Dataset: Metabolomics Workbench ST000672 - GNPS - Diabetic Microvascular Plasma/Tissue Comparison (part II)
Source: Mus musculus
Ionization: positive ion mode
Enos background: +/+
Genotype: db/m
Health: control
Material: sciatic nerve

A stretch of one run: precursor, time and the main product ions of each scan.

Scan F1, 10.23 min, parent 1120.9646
strong (>30%): 1102.9608 1120.9568
medium (5-30%): 658.6521 676.6631

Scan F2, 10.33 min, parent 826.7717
strong (>30%): 552.5004 826.7611
medium (5-30%): 550.4960 551.4951 553.5023 554.5162 555.5114 808.6798
weak (<5%): 524.4706 525.4770 526.4828 527.4821 580.5172 581.5404 628.6149 646.6147 646.6522 808.6486

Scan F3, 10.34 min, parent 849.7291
strong (>30%): 549.4857 550.4886 551.5007 552.5043 575.5002 576.5043 577.5156 578.5186
medium (5-30%): 263.2369 603.5325 604.5368 832.7448 847.0599
weak (<5%): 239.2370 264.2400 265.2530 313.2739 548.4740

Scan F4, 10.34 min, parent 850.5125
strong (>30%): 550.4900 551.4950 552.5051 553.5085 575.5022 576.5047 577.5082 578.5204 579.5236
medium (5-30%): 549.4865 604.5375 605.5403 833.7480
weak (<5%): 263.2359 848.0564

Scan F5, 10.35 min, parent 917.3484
strong (>30%): 612.8844 613.8920 917.3445
weak (<5%): 59.0629 575.4996 611.8743 614.8960

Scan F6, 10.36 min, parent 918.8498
strong (>30%): 88.1137 918.8450
medium (5-30%): 613.8922 614.8947
weak (<5%): 612.8876

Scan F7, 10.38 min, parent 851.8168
strong (>30%): 552.5045 577.5131 578.5186
medium (5-30%): 550.4902 551.4991 553.5089 554.5116 575.5046 576.5078 579.5247 580.5300
weak (<5%): 549.4843 606.5478

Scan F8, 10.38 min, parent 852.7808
strong (>30%): 579.5215 852.7861
medium (5-30%): 552.5030 553.5097 577.5121 578.5184
weak (<5%): 239.2316 550.4876 551.4978 554.5115 555.5189 575.5136 576.5033 577.6888 580.5237 581.5425 606.5366 850.0820

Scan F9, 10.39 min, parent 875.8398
strong (>30%): 575.5012 576.5046 577.5162 578.5197 601.5169 602.5206 604.5350 858.7604
medium (5-30%): 263.2376 573.4869 574.4911 603.5357 840.7510 872.9946
weak (<5%): 264.2412 265.2533 313.2753 339.2901

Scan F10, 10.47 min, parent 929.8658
strong (>30%): 601.5128 602.5194 629.5452 630.5493 631.5580 632.5635 912.8004
medium (5-30%): 184.0731 600.5048 603.5256 604.5344 605.5419 606.5447 627.5310 628.5363 633.5737 634.5775 894.7934

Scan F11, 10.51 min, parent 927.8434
strong (>30%): 600.5076 603.5361 604.5397 627.5363 628.5385 630.5530 910.7947
medium (5-30%): 577.5217 578.5224 599.5061 601.5212 602.5249 606.5546 626.5214 629.5500 632.5692 653.5502 654.5546

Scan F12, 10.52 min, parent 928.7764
strong (>30%): 601.5184 629.5502 631.5661 911.8027
medium (5-30%): 184.0737 603.5353 604.5458 605.5411 628.5411
weak (<5%): 578.5225 599.5010 600.5096 602.5231 627.5332 630.5557 655.5619 893.7933 925.8506

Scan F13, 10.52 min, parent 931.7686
strong (>30%): 931.7667
medium (5-30%): 577.5187 844.6833
weak (<5%): 184.0735 551.4986 602.5236 603.5333 604.5336 629.5525 630.5491 631.5539 632.5636 633.5756 634.5690 830.7349 871.7008 873.7162 914.8093

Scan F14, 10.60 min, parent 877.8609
strong (>30%): 576.5063 577.5169 578.5203 580.5359 603.5330 604.5369
medium (5-30%): 265.2533 575.5033 579.5335 605.5532 606.5505 860.7776 875.0026
weak (<5%): 239.2377 266.2569 313.2748 339.2899

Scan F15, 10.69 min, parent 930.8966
strong (>30%): 603.5331 631.5645
medium (5-30%): 600.5068 601.5174 602.5234 604.5391 605.5435 629.5493 630.5550 632.5714 633.5760 913.8165
weak (<5%): 575.5025 628.5375 657.5804 895.8063 927.8679

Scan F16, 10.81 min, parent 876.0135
strong (>30%): 575.5018 576.5078 578.5222 602.5225
medium (5-30%): 184.0741 577.5179 601.5201 603.5373 604.5366 690.6509 788.6141 858.7656
weak (<5%): 185.0774

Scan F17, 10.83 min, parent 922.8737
strong (>30%): 922.8727
medium (5-30%): 88.1133 863.6568
weak (<5%): 74.0982 184.0764 577.5186 580.5578 602.5186 604.5371 606.5615 607.5463 620.5632 621.5801 622.5810 623.5838 739.6487 739.6839 905.7377

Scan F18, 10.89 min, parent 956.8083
strong (>30%): 599.5027 601.5192 629.5508 657.5811 659.5969 939.8344
medium (5-30%): 573.4860 603.5341 631.5642 661.6091 683.5980 685.6138
weak (<5%): 263.2380 575.5029 627.5393 655.5676 871.7726 921.8249

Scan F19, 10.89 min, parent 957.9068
strong (>30%): 602.5227 658.5853 659.5981 660.6009 940.8409
medium (5-30%): 573.4862 574.4934 599.5032 600.5068 601.5187 629.5497 630.5545 632.5664 657.5806 662.6185 684.6018 686.6158 922.8269

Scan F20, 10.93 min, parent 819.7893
strong (>30%): 537.5222 563.5381 761.5860 819.7896
medium (5-30%): 184.0713 547.4727 548.4730 548.5472 551.5043 565.5513 577.5181 591.5580 634.5869 704.6627 732.5750
weak (<5%): 522.4708 547.5347 574.4915

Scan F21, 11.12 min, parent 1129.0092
strong (>30%): 855.7410 1129.0079
medium (5-30%): 573.4863 575.5031 577.5182 599.4999 601.5178 829.7257 831.7379 857.7529 1111.9789
weak (<5%): 547.4695 549.4867 551.5023 603.5347 827.7129 837.7362

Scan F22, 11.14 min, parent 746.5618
strong (>30%): 184.0723 605.5494
medium (5-30%): 310.3089 339.2917 631.5608
weak (<5%): 265.2532 744.2238

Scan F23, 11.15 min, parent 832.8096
strong (>30%): 535.5438 559.5442 832.8101
medium (5-30%): 533.5294 561.5590 717.6730
weak (<5%): 184.0731 691.6517 731.5791 815.7815

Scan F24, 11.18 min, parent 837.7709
strong (>30%): 837.7640
medium (5-30%): 564.5027 654.6271 778.6105
weak (<5%): 184.0744 538.4948 538.5175 550.4954 578.5217 614.6192 652.5292 652.5390 652.5905 654.6057 706.5327 739.6480 774.5352 774.5654

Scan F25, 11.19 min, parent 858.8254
strong (>30%): 184.0735 561.5602 858.8299
medium (5-30%): 559.5452 587.5769 841.8073
weak (<5%): 563.5808 717.6733

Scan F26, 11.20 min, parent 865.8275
strong (>30%): 566.5610 592.5745 865.8243
medium (5-30%): 564.5446 565.5561 578.5233 591.5700 593.5842 594.5916 620.6065 848.8206
weak (<5%): 549.4844 550.4868 563.5419 577.5220 606.5469 619.6060 783.5672

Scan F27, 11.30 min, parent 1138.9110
strong (>30%): 502.2897 1138.9204
medium (5-30%): 752.5529
weak (<5%): 339.2944 414.2732 459.2470

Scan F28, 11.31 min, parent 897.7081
strong (>30%): 897.7170
medium (5-30%): 600.5023
weak (<5%): 184.0760 207.9991 599.5104 602.5228 690.6462 712.6093 712.6506 714.6370 810.6152 824.8129 837.6291 838.5812 872.6916 879.5117 880.7483 894.9617

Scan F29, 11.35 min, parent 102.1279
strong (>30%): 60.0482 60.0847 102.1298
medium (5-30%): 58.0680 74.0993
weak (<5%): 53.0062 57.0735 59.9012 72.0830

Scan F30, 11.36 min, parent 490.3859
strong (>30%): 100.1135 490.3878
medium (5-30%): 83.0860 88.1138 407.2111
weak (<5%): 102.1267 149.0235 250.1134 371.2314 391.2796 391.2927 429.9398 431.3267 455.3433 473.3120 473.3423
